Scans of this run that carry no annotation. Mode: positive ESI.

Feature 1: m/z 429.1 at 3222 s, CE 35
strong (>30%): 341.1
medium (5-30%): 358.7 411.1
weak (<5%): 319.0 357.8 410.3

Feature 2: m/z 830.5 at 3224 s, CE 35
strong (>30%): 424.4 442.2 555.2 589.5 812.5
medium (5-30%): 258.2 276.2 310.7 311.3 378.3 389.3 396.0 406.4 413.9 423.7 441.4 502.4 537.4 771.0 783.7 794.6 811.4

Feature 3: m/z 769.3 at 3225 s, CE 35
strong (>30%): 654.5 709.7 714.2 726.4 751.0
medium (5-30%): 572.5 613.2 635.9 668.1 669.4 672.1 719.2 723.8 731.0 733.1 739.1 740.5 749.3 757.4

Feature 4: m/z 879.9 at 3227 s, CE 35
strong (>30%): 721.5 765.1 817.8 819.9 820.9 822.7 829.5 834.3 837.5 840.7 841.5 852.4 854.3 856.8 861.1
medium (5-30%): 641.3 676.6 749.6 786.5 859.5 862.0 870.7

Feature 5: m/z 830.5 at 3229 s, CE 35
strong (>30%): 424.3 442.0 555.3 812.5
medium (5-30%): 276.1 293.2 378.3 389.3 396.4 405.9 502.5 589.4 684.3 694.0 771.0 776.6 784.3 792.2 794.1 811.5 813.5 820.7

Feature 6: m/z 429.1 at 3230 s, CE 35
strong (>30%): 341.0
medium (5-30%): 318.9 358.6 410.3 411.1

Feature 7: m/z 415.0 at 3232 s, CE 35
strong (>30%): 327.0
medium (5-30%): 320.9 344.7 396.3 397.1 399.1
weak (<5%): 415.0

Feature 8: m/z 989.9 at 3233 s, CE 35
strong (>30%): 873.7 914.3 930.9 942.4 953.7 954.5 957.3 961.3 965.1 968.9 970.7 971.5 974.5 975.4
medium (5-30%): 779.4 901.4 926.2 928.1

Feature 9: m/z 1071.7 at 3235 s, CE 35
strong (>30%): 502.8 913.9 930.5 1000.9 1009.4 1017.7 1037.0 1049.5 1050.2 1053.0 1054.0 1055.8

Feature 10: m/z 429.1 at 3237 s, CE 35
strong (>30%): 341.0
medium (5-30%): 358.7 410.3 411.1
weak (<5%): 318.9

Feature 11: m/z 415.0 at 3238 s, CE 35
strong (>30%): 327.0
medium (5-30%): 321.1 344.9 396.5 397.2
weak (<5%): 398.3 399.1

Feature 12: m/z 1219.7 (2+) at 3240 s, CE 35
strong (>30%): 584.2 901.9 1048.8 1160.6 1571.1 1657.8 1658.7 1708.2 1939.1 1968.2
medium (5-30%): 444.1 747.7 788.6 1059.9 1077.1 1201.2 1360.8 1572.0 1710.9 1821.0 1822.0 1938.1

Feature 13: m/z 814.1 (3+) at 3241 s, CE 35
strong (>30%): 754.7 769.7 777.7 795.4 796.4
medium (5-30%): 539.5 671.2 699.3 753.5 767.9 776.4 787.2 789.0 790.2 792.3 793.5 797.9 871.7 901.8 911.1 985.1 1082.6

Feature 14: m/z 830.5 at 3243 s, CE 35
strong (>30%): 442.0 783.8 812.1
medium (5-30%): 276.2 555.2 658.0 665.3 715.8 717.5 761.6 770.5 771.3 781.8 786.1 792.9 793.9 794.6 795.3 798.5 803.2 810.8 815.6

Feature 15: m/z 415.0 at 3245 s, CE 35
strong (>30%): 327.0
medium (5-30%): 345.0 397.0
weak (<5%): 300.9 321.2 344.4 396.1 399.1

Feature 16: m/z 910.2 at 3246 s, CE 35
strong (>30%): 731.3 775.4 782.7 836.8 868.7 876.0 878.9 881.5 891.0 892.1 895.0
medium (5-30%): 666.6 719.5 732.4 778.0 781.8 845.4 849.4 851.1 870.7 874.2 877.6

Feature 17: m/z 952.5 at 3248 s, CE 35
strong (>30%): 914.0 927.6 931.8 933.3 934.4
medium (5-30%): 848.8 851.8 886.4 892.6 910.8 917.6 921.2 923.3 930.0 938.5

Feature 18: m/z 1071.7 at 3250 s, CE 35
strong (>30%): 926.6 981.9 987.3 1012.2 1013.4 1021.1 1026.0 1028.6 1049.3 1052.3 1053.0
medium (5-30%): 839.0 944.2

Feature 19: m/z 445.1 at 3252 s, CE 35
strong (>30%): 427.0 429.0
medium (5-30%): 332.9 341.1 351.1 386.0 409.0
weak (<5%): 220.9 331.2 425.3 444.8

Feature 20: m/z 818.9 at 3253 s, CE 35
strong (>30%): 769.5
medium (5-30%): 587.1 590.5 602.6 635.7 673.3 678.7 704.0 705.3 759.0 760.0 767.5 770.5 772.8 775.0 782.2 783.0 799.0 800.2 801.1 802.1 806.7

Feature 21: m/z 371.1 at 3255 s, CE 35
strong (>30%): 355.1
medium (5-30%): 258.9 282.0 330.1 352.4 353.1
weak (<5%): 129.2 146.9 280.9 283.2 327.1 371.0

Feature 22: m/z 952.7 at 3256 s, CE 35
strong (>30%): 852.5 903.1 914.2 932.1 933.9 934.6 935.6 937.8
medium (5-30%): 771.6 817.5 828.6 849.9 867.6 888.0 894.6 903.7 912.4 916.7 917.8 938.5 942.5

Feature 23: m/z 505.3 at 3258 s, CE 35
strong (>30%): 446.1 487.0
medium (5-30%): 281.1 282.1 283.2 391.0 411.1 417.2 445.1 447.2 459.2 461.3 463.3 464.2 468.9 484.9 486.4 488.1 489.1
weak (<5%): 298.8 416.5 430.9

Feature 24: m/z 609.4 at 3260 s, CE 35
strong (>30%): 591.1
medium (5-30%): 258.9 495.0 511.2 515.2 527.6 546.0 549.1 550.1 552.7 562.5 565.1 567.6 571.1 573.1 577.0 588.9 590.1 592.1 600.4
weak (<5%): 536.6 586.7

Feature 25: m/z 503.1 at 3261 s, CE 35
strong (>30%): 281.2 485.2
medium (5-30%): 221.2 298.6 341.1 415.2 443.2 446.2 447.2 482.8 484.4 486.2
weak (<5%): 265.1 409.0 442.1 445.5 459.2 462.2 466.4 473.5

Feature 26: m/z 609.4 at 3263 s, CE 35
strong (>30%): 591.1 591.9
medium (5-30%): 316.1 454.9 473.1 495.1 514.9 524.1 533.2 549.9 553.1 561.6 563.2 571.0 572.5 573.3 579.2 581.2 589.2 590.4 599.5
weak (<5%): 516.0

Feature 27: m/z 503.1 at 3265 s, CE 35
strong (>30%): 281.2 485.2
medium (5-30%): 221.1 265.2 298.2 341.1 409.2 415.2 444.1 446.2 467.1 483.0 484.4
weak (<5%): 298.9 389.1 456.8 459.3 461.2 465.1 466.3

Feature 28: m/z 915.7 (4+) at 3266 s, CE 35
strong (>30%): 504.4 633.4 897.1 980.6 1003.3 1009.5 1046.3 1052.4 1171.6
medium (5-30%): 720.5 801.2 833.4 835.0 844.9 942.8 974.1 1004.6 1127.7 1192.9 1340.2 1413.0 1577.9

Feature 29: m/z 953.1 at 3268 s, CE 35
strong (>30%): 816.0 838.6 852.0 853.2 890.2 913.7 914.4 924.3 926.4 931.9 933.2 934.0 934.8 938.4
medium (5-30%): 656.3 843.4 887.6 903.4 925.2

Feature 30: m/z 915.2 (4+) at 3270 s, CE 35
strong (>30%): 504.4 633.4 720.5 980.5 1009.6 1046.8 1052.6 1171.6
medium (5-30%): 505.4 615.4 833.6 897.2 942.8 974.4 1003.2 1041.2 1046.2 1122.6 1127.9 1165.6 1340.4 1413.5

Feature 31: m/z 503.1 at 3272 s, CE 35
strong (>30%): 281.0 415.1 485.1
medium (5-30%): 221.1 298.7 341.1 444.2 467.0 483.2 484.3 502.9
weak (<5%): 264.9 366.8 389.1 409.1 443.3 445.4 457.0 458.1

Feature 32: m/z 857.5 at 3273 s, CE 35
strong (>30%): 682.9 742.8 797.7 817.9 831.2 839.2
medium (5-30%): 683.5 698.0 726.2 811.0 812.1 813.1 814.5 821.2 825.5 826.9 833.1 837.4 838.4 840.0

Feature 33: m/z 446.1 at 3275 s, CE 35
strong (>30%): 428.0 430.0
medium (5-30%): 296.3 331.9 334.2 342.1 352.1 386.9 390.1 400.2 405.0 410.2 429.3
weak (<5%): 220.8 341.0 419.1 446.5

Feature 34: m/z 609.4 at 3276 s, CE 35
strong (>30%): 494.9 549.7 591.1
medium (5-30%): 473.2 495.6 512.9 515.1 545.2 548.2 550.6 552.5 563.1 565.0 566.1 568.0 570.2 573.1 576.8 588.9 590.3 592.0 607.6

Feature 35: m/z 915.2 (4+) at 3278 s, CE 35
strong (>30%): 504.3 633.4 980.7 1009.5 1046.5 1052.5 1171.6
medium (5-30%): 505.2 615.5 720.5 880.2 884.3 896.3 897.1 943.0 971.3 974.4 1003.4 1008.7 1122.4 1266.8 1339.6

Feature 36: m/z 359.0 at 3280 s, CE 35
strong (>30%): 341.0
medium (5-30%): 268.1 269.0 270.0 271.1 302.2 318.1 326.9 339.1 340.3 342.0 343.1 358.9
weak (<5%): 265.0 287.9 315.1 338.0

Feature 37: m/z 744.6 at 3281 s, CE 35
strong (>30%): 678.3 684.3 725.6 726.5
medium (5-30%): 587.0 598.4 630.1 635.4 648.0 651.3 656.6 682.3 685.0 696.3 697.9 703.1 705.5 707.7 709.3 724.2 727.2 734.7

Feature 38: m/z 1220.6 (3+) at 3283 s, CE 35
strong (>30%): 1413.7 1513.3 1578.3
medium (5-30%): 504.5 615.4 633.4 852.6 962.4 1073.6 1078.8 1084.6 1135.9 1183.9 1257.3 1266.2 1340.3 1362.0 1390.9 1461.1 1487.2 1571.3 1580.2

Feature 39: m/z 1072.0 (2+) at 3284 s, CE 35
strong (>30%): 1013.3 1022.9 1050.0 1050.8 1086.8 1101.2 1110.7 1112.2 1114.0 1128.0 1139.2 1148.5 1168.5 1173.6 1201.5 1204.1 1249.1 1293.5 1298.0 1307.5 1428.9 1505.5

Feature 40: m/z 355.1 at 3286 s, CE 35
strong (>30%): 267.0
medium (5-30%): 285.0 337.0
weak (<5%): 339.2

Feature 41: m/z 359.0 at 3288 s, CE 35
strong (>30%): 340.9
medium (5-30%): 269.0 270.0 302.2 326.9 339.3 343.2
weak (<5%): 265.1 268.1 271.2 288.1 303.2 315.2 318.0 329.8 335.6 338.3 342.2

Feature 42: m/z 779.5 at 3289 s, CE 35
strong (>30%): 682.9 727.1 761.1 762.0
medium (5-30%): 596.8 630.6 636.0 643.8 645.5 665.2 673.4 683.8 700.3 719.3 719.9 720.7 733.1 735.2 743.1 744.0 759.0 767.7

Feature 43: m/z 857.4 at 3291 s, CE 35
strong (>30%): 817.7 838.8
medium (5-30%): 690.0 710.1 722.0 742.6 743.3 771.5 797.8 801.4 812.4 815.5 819.2 820.4 823.8 825.5 831.3 832.8 833.6 839.8 842.4

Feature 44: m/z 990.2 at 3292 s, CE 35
strong (>30%): 584.5 677.7 727.2 869.1 872.4 875.6 901.7 904.1 930.5 934.6 952.9 964.8 970.8 972.1 976.0 978.6
medium (5-30%): 692.8 944.6 955.7

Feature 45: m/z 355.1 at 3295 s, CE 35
strong (>30%): 267.0
medium (5-30%): 285.0
weak (<5%): 336.5 337.2 339.2

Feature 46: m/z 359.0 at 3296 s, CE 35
strong (>30%): 341.1
medium (5-30%): 268.0 269.0 270.0 271.1 302.3 318.0 327.0 340.3 359.0
weak (<5%): 265.1 284.3 287.2 299.1 313.0 315.1 323.1 331.2 342.4

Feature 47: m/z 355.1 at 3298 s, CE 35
strong (>30%): 267.0
medium (5-30%): 284.8 337.0
weak (<5%): 339.2

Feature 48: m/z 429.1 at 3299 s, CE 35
strong (>30%): 341.1
medium (5-30%): 319.0 358.7 410.3 411.1
weak (<5%): 334.2

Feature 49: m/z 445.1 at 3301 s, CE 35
strong (>30%): 427.0 429.1
medium (5-30%): 333.0 341.1 351.1 401.2 409.3
weak (<5%): 221.0 331.1 384.9 386.0 399.0 424.4 445.2

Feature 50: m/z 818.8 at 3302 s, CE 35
strong (>30%): 769.5 783.3 800.3 801.1
medium (5-30%): 524.9 682.4 683.2 703.9 705.0 715.8 765.0 766.9 768.0 771.8 772.9 781.2 782.0 806.2

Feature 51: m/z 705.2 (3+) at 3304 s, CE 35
strong (>30%): 590.8 669.0 687.1 780.4 803.4
medium (5-30%): 558.7 569.0 632.3 641.3 642.9 645.4 646.0 658.4 661.0 685.1 686.2 714.4 735.2 768.1 791.0 804.2 824.6

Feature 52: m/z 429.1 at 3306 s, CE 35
strong (>30%): 341.0
medium (5-30%): 319.0 358.6 411.0
weak (<5%): 410.1

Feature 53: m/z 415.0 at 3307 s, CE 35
strong (>30%): 326.9
medium (5-30%): 344.6 396.2 397.0
weak (<5%): 321.1 358.3 399.1

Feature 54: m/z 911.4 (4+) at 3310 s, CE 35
strong (>30%): 504.4 787.8 837.5 851.7 881.8 893.1 896.0 963.6 1004.2 1025.7 1041.1 1047.2 1166.0 1332.0
medium (5-30%): 633.3 866.0 878.0 949.3 966.0 980.6 1084.8 1161.1

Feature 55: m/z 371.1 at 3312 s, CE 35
strong (>30%): 353.1 355.2
medium (5-30%): 129.1 147.1 259.0 281.0 282.1 283.1 327.2 330.1 351.3 352.4
weak (<5%): 277.1 311.5 329.2 354.1 362.0 370.9

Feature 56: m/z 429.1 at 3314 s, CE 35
strong (>30%): 341.0
medium (5-30%): 319.0 358.7 410.3 411.1

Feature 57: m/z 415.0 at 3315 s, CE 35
strong (>30%): 327.0
medium (5-30%): 344.8 396.9 399.0
weak (<5%): 321.1 396.1 414.9

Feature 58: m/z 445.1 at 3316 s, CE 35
strong (>30%): 429.2
medium (5-30%): 331.1 341.1 351.1 386.1 399.2 401.1 416.8 425.2 426.4 427.0 428.6
weak (<5%): 221.0 333.2 358.6 404.1 408.9 424.6 427.7 444.9

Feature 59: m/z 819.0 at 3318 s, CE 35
strong (>30%): 704.9 759.9 769.5 781.9 801.1
medium (5-30%): 586.7 596.4 598.1 602.4 745.0 759.1 770.4 771.3 772.3 773.1 773.8 775.7 781.2 783.0 798.5 800.0 803.8

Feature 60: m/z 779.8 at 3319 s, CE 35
strong (>30%): 665.0 683.1 727.0 760.9 762.0
medium (5-30%): 602.7 607.6 644.0 666.2 678.5 685.2 686.9 712.9 719.3 720.0 720.8 737.5 739.3 743.1 759.9 765.3 767.4

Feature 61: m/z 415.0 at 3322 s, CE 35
strong (>30%): 327.0
medium (5-30%): 345.0 396.4 397.1 399.2
weak (<5%): 321.0 344.4 357.9

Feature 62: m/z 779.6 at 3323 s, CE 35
strong (>30%): 665.1 683.0 719.0 720.1 721.1 727.0 739.1 759.2 761.1 762.0
medium (5-30%): 628.9 640.4 664.4 666.2 678.9 683.7 684.8 710.5 733.7 741.0 743.3 768.1

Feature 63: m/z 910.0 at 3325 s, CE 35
strong (>30%): 708.3 743.4 773.2 782.2 782.9 795.3 803.5 828.3 837.2 850.3 879.3 881.7 882.7 890.7 891.4 892.9
medium (5-30%): 895.5

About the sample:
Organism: Homo sapiens
MS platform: Thermo LTQ XL
Sample: material: sweat; treatment: exercise on treadmill; method: gel loaded with 2ug_Protein; fraction: gel slice P; chromatography: Reversed phase; Easy-Spray PepMap 50µm x 150µm, 100Å, 2µm
Study: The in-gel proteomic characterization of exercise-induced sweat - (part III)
